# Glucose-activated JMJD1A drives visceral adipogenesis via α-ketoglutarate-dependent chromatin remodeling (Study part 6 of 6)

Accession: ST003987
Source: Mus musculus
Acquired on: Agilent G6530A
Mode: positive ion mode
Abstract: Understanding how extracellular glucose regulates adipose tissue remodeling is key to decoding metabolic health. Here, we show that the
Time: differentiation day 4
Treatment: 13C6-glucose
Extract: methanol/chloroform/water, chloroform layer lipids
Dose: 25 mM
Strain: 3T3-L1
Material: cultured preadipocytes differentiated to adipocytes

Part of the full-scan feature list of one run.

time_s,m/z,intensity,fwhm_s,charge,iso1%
556,547.469,8.6e2,8,1,48
556,698.527,4.0e2,4,1,62
556,269.214,3.4e2,6,-,-
557,1499.072,5.1e2,6,-,-
557,365.355,4.0e2,7,-,-
557,1444.049,3.2e2,4,1,78
557,195.125,8.6e2,9,-,-
558,1474.073,6.4e2,8,1,96
558,746.579,5.9e2,5,-,-
558,742.535,5.3e2,6,-,-
558,889.577,4.6e2,5,1,53
558,383.333,3.0e2,3,-,-
558,864.573,2.9e2,5,1,73
559,1498.069,5.2e2,3,-,-
559,778.585,3.1e2,3,-,-
559,1478.039,2.8e2,3,-,-
559,315.252,1.2e3,6,-,-
559,712.490,6.8e2,11,-,-
559,163.132,4.0e2,9,-,-
559,168.036,3.9e2,7,-,-
559,114.107,3.5e2,5,-,-
560,1423.103,8.8e2,6,1,52
560,472.433,7.5e2,7,1,27
560,139.112,5.8e2,5,-,-
560,102.127,3.6e2,36,-,-
561,1391.051,4.3e2,5,1,101
561,297.243,3.9e2,7,-,-
561,1459.109,8.1e2,7,1,114
561,316.253,3.1e2,9,-,-
562,343.286,1.1e3,7,-,-
562,1433.093,7.3e2,5,1,79
562,184.072,7.2e2,8,-,-
562,1483.106,5.4e2,8,1,82
562,704.811,4.1e2,7,-,-
563,299.221,6.3e2,15,-,-
563,655.562,5.4e2,7,-,-
563,129.101,7.4e2,27,-,-
563,280.164,5.0e2,10,-,-
563,1465.076,4.9e2,6,1,85
564,343.788,6.8e2,7,-,-
564,1424.073,5.9e2,5,1,60
564,225.132,4.4e2,15,-,-
564,755.574,3.4e2,9,-,-
565,1462.086,8.6e2,7,1,81
565,753.579,7.8e2,8,-,-
565,808.579,7.3e2,7,-,-
565,312.326,5.7e2,34,-,-
565,1500.085,3.7e2,13,1,91
565,414.307,3.4e2,6,-,-
565,101.070,3.3e2,25,-,-
565,1489.091,7.6e2,7,-,-
565,808.573,7.3e2,17,1,64
565,766.527,5.9e2,5,-,-
565,854.566,5.4e2,7,1,61
565,109.071,4.4e2,10,-,-
565,111.091,4.3e2,11,-,-
565,248.164,4.0e2,29,-,-
565,1468.019,3.4e2,5,1,82
566,717.568,6.1e2,3,-,-
566,199.171,3.0e2,17,-,-
566,383.330,2.9e2,6,-,-
567,1486.077,6.7e2,6,1,85
567,1524.101,3.3e2,10,1,94
567,122.097,3.2e2,19,-,-
567,679.504,3.1e2,5,-,-
567,816.582,2.9e2,4,-,-
567,699.559,2.9e2,5,-,-
567,776.577,1.2e3,8,1,54
567,114.110,4.4e2,13,-,-
567,632.563,3.6e2,16,-,-
567,155.107,3.0e2,12,-,-
568,116.107,5.1e2,11,-,-
568,107.070,2.8e2,17,-,-
569,564.428,5.0e2,6,-,-
569,1444.033,3.9e2,7,1,84
569,111.088,3.4e2,15,-,-
569,109.066,6.9e2,7,-,-
569,830.567,6.6e2,7,1,51
569,205.140,3.0e2,5,-,-
570,386.272,7.4e2,11,-,-
570,805.578,6.3e2,11,-,-
570,456.404,6.2e2,11,-,-
570,105.067,3.6e2,5,-,-
570,646.484,3.4e2,7,-,-
570,484.433,3.0e2,10,-,-
570,854.051,3.0e2,9,-,-
570,393.287,2.8e2,6,-,-
571,678.536,5.8e2,7,-,-
571,414.301,3.5e2,6,-,-
571,235.167,2.8e2,7,-,-
571,209.200,3.7e2,15,-,-
571,114.106,3.4e2,12,-,-
571,842.588,3.0e2,11,-,-
572,1512.092,4.2e2,5,1,120
572,188.130,3.4e2,21,-,-
573,1463.097,5.6e2,5,-,-
573,365.360,4.0e2,17,-,-
573,150.026,3.8e2,11,-,-
573,269.215,3.2e2,7,-,-
573,252.187,7.4e2,23,-,-
